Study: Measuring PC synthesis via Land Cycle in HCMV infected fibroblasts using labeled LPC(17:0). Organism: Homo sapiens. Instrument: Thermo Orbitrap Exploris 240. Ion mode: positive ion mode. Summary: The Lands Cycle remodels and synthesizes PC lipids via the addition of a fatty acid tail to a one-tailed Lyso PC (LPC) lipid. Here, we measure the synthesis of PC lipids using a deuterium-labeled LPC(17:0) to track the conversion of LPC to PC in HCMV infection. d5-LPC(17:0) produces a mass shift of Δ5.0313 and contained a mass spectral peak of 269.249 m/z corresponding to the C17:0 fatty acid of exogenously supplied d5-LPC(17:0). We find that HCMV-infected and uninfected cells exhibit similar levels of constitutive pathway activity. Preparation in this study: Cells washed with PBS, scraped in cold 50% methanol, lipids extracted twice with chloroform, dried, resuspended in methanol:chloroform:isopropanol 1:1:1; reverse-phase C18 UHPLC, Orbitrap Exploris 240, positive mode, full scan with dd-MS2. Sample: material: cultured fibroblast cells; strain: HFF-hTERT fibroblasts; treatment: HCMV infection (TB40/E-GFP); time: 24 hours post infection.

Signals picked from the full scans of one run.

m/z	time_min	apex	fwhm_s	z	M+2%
926.898	12.65	1.1e5	7	-	-
1005.960	12.65	6.8e4	4	1	-
741.595	12.66	8.0e4	3	-	-
918.839	12.67	2.2e5	13	-	-
1745.559	12.67	8.0e4	4	-	-
888.804	12.68	5.2e5	6	1	-
1000.926	12.68	4.7e5	10	-	-
953.927	12.68	3.3e5	6	1	-
822.791	12.68	2.5e5	8	1	-
951.760	12.68	2.1e5	4	1	-
907.887	12.68	1.5e5	6	-	-
591.535	12.68	1.1e5	6	1	-
1739.602	12.68	6.8e4	5	-	-
899.747	12.69	4.5e5	6	1	19
966.848	12.70	9.0e4	13	-	-
1744.553	12.70	6.6e4	5	-	-
906.884	12.72	2.1e5	8	-	-
1038.942	12.72	1.9e5	8	1	28
892.869	12.72	8.2e4	6	1	-
792.757	12.72	6.6e4	7	1	-
708.666	12.73	7.4e4	6	-	-
954.848	12.74	3.1e5	11	1	-
911.794	12.74	2.3e5	6	-	-
751.636	12.74	8.3e4	8	-	-
746.682	12.75	2.2e5	7	-	-
993.957	12.75	1.8e5	6	1	-
925.762	12.76	1.6e5	6	1	22
830.775	12.76	1.4e5	6	1	-
853.763	12.76	9.3e4	7	1	-
975.914	12.78	4.5e5	6	-	-
1328.221	12.78	1.9e5	4	1	52
754.744	12.79	9.9e5	4	1	17
670.650	12.79	5.1e5	4	1	-
946.880	12.79	4.4e5	7	1	-
848.806	12.79	2.3e5	8	1	21
894.883	12.79	2.2e5	4	1	-
740.728	12.79	1.6e5	4	1	-
747.685	12.79	1.4e5	5	1	-
932.900	12.79	1.4e5	8	1	-
815.746	12.79	1.1e5	5	1	-
